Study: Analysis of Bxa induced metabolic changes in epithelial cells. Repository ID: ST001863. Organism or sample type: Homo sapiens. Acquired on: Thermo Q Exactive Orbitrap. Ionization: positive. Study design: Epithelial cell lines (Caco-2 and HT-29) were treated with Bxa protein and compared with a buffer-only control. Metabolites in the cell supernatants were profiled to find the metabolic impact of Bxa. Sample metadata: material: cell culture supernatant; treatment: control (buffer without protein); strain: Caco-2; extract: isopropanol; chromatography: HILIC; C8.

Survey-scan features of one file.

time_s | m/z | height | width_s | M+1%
6 | 203.081 | 2.4e5 | 6 | -
11 | 203.081 | 2.3e5 | 6 | -
18 | 203.081 | 2.3e5 | 1 | -
23 | 203.081 | 2.3e5 | 4 | -
27 | 708.512 | 9.0e5 | 1 | 49
28 | 145.170 | 2.5e5 | 5 | 10
35 | 198.185 | 4.2e5 | 5 | -
41 | 198.185 | 4.3e5 | 8 | -
47 | 198.185 | 4.3e5 | 3 | -
52 | 198.185 | 4.2e5 | 3 | -
52 | 262.180 | 2.8e5 | 58 | -
53 | 198.185 | 4.0e5 | 1 | -
55 | 296.046 | 4.7e5 | 7 | 4
55 | 486.346 | 2.4e5 | 5 | 23
58 | 250.988 | 1.8e6 | 8 | 2
58 | 196.170 | 3.0e5 | 16 | -
58 | 272.970 | 4.2e5 | 8 | -
58 | 198.185 | 4.0e5 | 5 | -
61 | 198.185 | 3.8e5 | 3 | -
63 | 355.064 | 2.2e6 | 6 | 20
68 | 241.003 | 2.5e6 | 1 | -
69 | 310.062 | 2.4e5 | 6 | -
69 | 269.035 | 2.9e5 | 6 | -
70 | 265.003 | 1.2e7 | 6 | 3
70 | 241.003 | 3.0e6 | 4 | 1
74 | 198.185 | 4.2e5 | 15 | -
75 | 228.196 | 2.6e5 | 62 | 15
79 | 198.185 | 4.3e5 | 4 | -
79 | 196.170 | 3.2e5 | 16 | -
86 | 369.352 | 7.3e5 | 4 | 29
86 | 690.619 | 2.0e5 | 3 | 59
87 | 684.203 | 3.3e5 | 3 | 57
88 | 610.185 | 6.7e5 | 3 | 54
88 | 663.454 | 3.5e6 | 3 | 48
88 | 680.481 | 3.3e6 | 3 | 46
88 | 708.512 | 5.2e5 | 3 | 47
89 | 536.166 | 5.1e5 | 3 | 43
91 | 637.306 | 1.8e6 | 5 | 35
91 | 72.703 | 2.2e5 | 4 | -
91 | 654.332 | 8.9e6 | 6 | 37
92 | 391.285 | 2.9e5 | 3 | 27
92 | 72.704 | 2.1e5 | 4 | -
92 | 682.364 | 3.8e5 | 7 | 37
95 | 556.276 | 2.6e5 | 3 | 29
95 | 484.255 | 2.7e6 | 4 | 27
95 | 506.239 | 6.2e5 | 4 | 28
95 | 279.159 | 2.1e5 | 4 | 16
96 | 269.100 | 3.0e5 | 3 | 16
97 | 407.280 | 4.0e5 | 4 | 27
97 | 578.260 | 2.4e5 | 3 | 33
97 | 446.239 | 5.3e5 | 4 | 23
97 | 407.016 | 3.2e5 | 3 | 13
97 | 442.171 | 2.9e5 | 3 | 21
98 | 490.265 | 4.7e5 | 4 | 24
98 | 614.245 | 2.5e5 | 3 | 34
98 | 413.217 | 5.6e5 | 3 | 22
98 | 502.244 | 4.7e5 | 3 | 29
98 | 430.244 | 3.2e5 | 4 | 24
99 | 534.291 | 2.8e5 | 4 | 24
100 | 277.128 | 2.8e6 | 4 | 13
100 | 203.091 | 9.5e5 | 4 | 10
100 | 157.050 | 5.8e5 | 4 | 7
100 | 522.239 | 5.5e5 | 3 | 24
100 | 449.149 | 3.8e5 | 3 | 18
100 | 294.155 | 3.4e5 | 4 | 12
100 | 219.195 | 2.2e5 | 3 | 11
100 | 322.186 | 2.9e5 | 4 | 14
101 | 299.110 | 3.8e5 | 4 | 11
101 | 388.161 | 2.0e5 | 3 | 19
102 | 267.172 | 5.6e5 | 3 | 12
104 | 399.251 | 6.2e5 | 3 | 19
105 | 366.373 | 6.8e5 | 2 | 23
105 | 340.357 | 5.2e5 | 3 | 21
106 | 338.342 | 2.9e7 | 3 | 24
106 | 675.677 | 2.7e6 | 2 | 49
106 | 244.191 | 1.5e6 | 3 | 14
106 | 408.309 | 8.0e5 | 2 | 24
106 | 723.661 | 2.3e5 | 2 | 48
106 | 226.180 | 3.5e6 | 3 | 14
106 | 228.196 | 2.4e6 | 4 | 15
106 | 209.154 | 6.6e5 | 3 | 12
106 | 208.170 | 6.2e5 | 3 | 12
106 | 198.185 | 5.8e5 | 5 | -
106 | 191.143 | 3.9e5 | 3 | 14
106 | 173.132 | 3.6e5 | 3 | 14
106 | 285.095 | 3.2e5 | 3 | 18
107 | 336.327 | 6.9e5 | 3 | 22
107 | 387.194 | 6.7e5 | 3 | 19
107 | 196.170 | 2.1e5 | 25 | -
107 | 310.311 | 3.5e5 | 3 | 17
108 | 286.986 | 2.6e5 | 5 | -
109 | 354.337 | 2.9e5 | 3 | 23
109 | 561.312 | 2.2e5 | 5 | 24
110 | 223.977 | 4.4e5 | 3 | -
110 | 266.001 | 2.0e5 | 6 | -
110 | 265.003 | 5.9e7 | 4 | 3
110 | 279.019 | 2.2e6 | 4 | 4
110 | 501.989 | 1.4e6 | 2 | 4
110 | 310.062 | 1.3e6 | 3 | 5
110 | 237.993 | 6.7e5 | 3 | 2
110 | 282.030 | 4.1e5 | 3 | 3
110 | 283.051 | 2.3e5 | 3 | 4
110 | 487.974 | 2.0e5 | 2 | -
110 | 367.133 | 3.6e6 | 5 | 18
110 | 352.322 | 5.4e5 | 3 | 20
110 | 241.004 | 2.5e5 | 4 | -
111 | 249.206 | 2.3e5 | 3 | 11
112 | 355.064 | 1.1e7 | 4 | 22
113 | 336.326 | 5.9e5 | 2 | 22
114 | 228.196 | 1.7e6 | 2 | 14
114 | 192.102 | 6.2e5 | 2 | 10
114 | 244.191 | 4.4e5 | 2 | 13
114 | 526.432 | 3.7e5 | 2 | 27
114 | 482.406 | 3.3e5 | 2 | 25
114 | 183.078 | 3.1e5 | 2 | -
114 | 217.107 | 3.0e5 | 4 | 8
114 | 570.458 | 2.7e5 | 2 | 32
114 | 438.379 | 2.3e5 | 2 | 22
114 | 512.416 | 2.0e5 | 2 | 22
119 | 262.180 | 7.1e5 | 10 | 17
119 | 330.301 | 2.7e5 | 9 | -
119 | 342.045 | 2.0e5 | 11 | -
120 | 285.047 | 4.8e5 | 11 | -
120 | 340.048 | 4.8e5 | 11 | -
120 | 713.068 | 1.2e6 | 11 | 10
120 | 711.071 | 9.8e5 | 11 | -
120 | 338.051 | 5.9e5 | 11 | -
120 | 717.062 | 5.3e5 | 11 | 7
120 | 709.074 | 5.0e5 | 11 | -
120 | 283.050 | 3.1e5 | 11 | -
120 | 287.044 | 3.1e5 | 11 | -
120 | 336.054 | 2.8e5 | 10 | -
120 | 177.044 | 2.7e5 | 10 | -
120 | 179.041 | 2.7e5 | 11 | -
120 | 446.054 | 2.0e5 | 10 | -
120 | 288.290 | 2.7e5 | 11 | 18
124 | 196.170 | 2.2e5 | 8 | -
125 | 367.132 | 2.9e6 | 5 | 19
126 | 265.004 | 6.6e5 | 4 | -
130 | 196.170 | 2.4e5 | 22 | -
133 | 335.106 | 1.7e6 | 9 | 18
135 | 217.107 | 4.1e5 | 3 | 11
135 | 235.118 | 2.6e5 | 3 | 11
135 | 438.379 | 2.5e5 | 3 | 24
135 | 228.196 | 2.4e6 | 2 | 14
136 | 226.180 | 8.2e5 | 2 | 14
136 | 244.191 | 7.8e5 | 2 | 15
136 | 369.080 | 3.2e5 | 2 | 20
136 | 355.064 | 6.5e6 | 10 | 22
136 | 231.072 | 4.4e5 | 3 | 7
136 | 207.159 | 2.5e5 | 2 | 9
136 | 377.046 | 2.2e5 | 10 | 20
137 | 188.067 | 3.1e5 | 3 | -
144 | 194.081 | 8.4e5 | 6 | 11
146 | 162.038 | 2.9e5 | 1 | -
147 | 160.043 | 8.4e6 | 2 | -
147 | 176.071 | 2.9e6 | 2 | -
147 | 198.185 | 2.2e5 | 2 | -
149 | 198.185 | 2.2e5 | 4 | -
150 | 358.092 | 4.8e5 | 14 | -
150 | 335.118 | 2.4e5 | 12 | 12
152 | 373.062 | 2.2e5 | 13 | -
152 | 335.094 | 1.9e5 | 4 | 20
152 | 114.037 | 5.4e5 | 6 | -
152 | 337.111 | 5.1e5 | 14 | 8
153 | 161.046 | 1.4e6 | 9 | 5
153 | 162.038 | 9.4e5 | 14 | -
153 | 177.074 | 7.8e5 | 7 | 4
154 | 198.185 | 2.1e5 | 4 | -
155 | 335.106 | 3.3e7 | 14 | 18
155 | 160.043 | 2.1e7 | 14 | -
155 | 176.071 | 7.3e6 | 12 | -
155 | 357.088 | 2.7e6 | 14 | -
155 | 352.133 | 1.5e6 | 12 | 18
155 | 691.187 | 9.9e5 | 12 | 38
155 | 114.037 | 5.3e5 | 4 | -
155 | 267.098 | 4.6e5 | 18 | -
155 | 305.096 | 2.8e5 | 14 | -
155 | 307.111 | 2.3e5 | 14 | -
157 | 114.037 | 4.4e5 | 1 | 6
157 | 161.046 | 1.2e6 | 5 | -
157 | 380.164 | 1.3e6 | 17 | 18
157 | 349.086 | 1.2e6 | 14 | 14
160 | 176.071 | 4.5e6 | 4 | -
160 | 198.185 | 2.5e5 | 5 | -
163 | 179.041 | 2.0e5 | 6 | -
163 | 198.185 | 2.4e5 | 3 | -
165 | 198.185 | 2.3e5 | 2 | -
166 | 198.185 | 2.3e5 | 2 | -
167 | 221.121 | 1.6e6 | 4 | 9
168 | 318.136 | 5.7e5 | 24 | 12
169 | 242.100 | 3.3e5 | 8 | 8
170 | 220.118 | 1.7e7 | 11 | 10
170 | 202.107 | 3.8e5 | 8 | 8
171 | 198.185 | 2.3e5 | 3 | -
171 | 176.071 | 4.1e5 | 8 | -
177 | 196.170 | 1.9e5 | 19 | -
180 | 196.170 | 2.0e5 | 2 | -
185 | 196.170 | 2.0e5 | 4 | -
187 | 160.043 | 2.2e5 | 2 | -
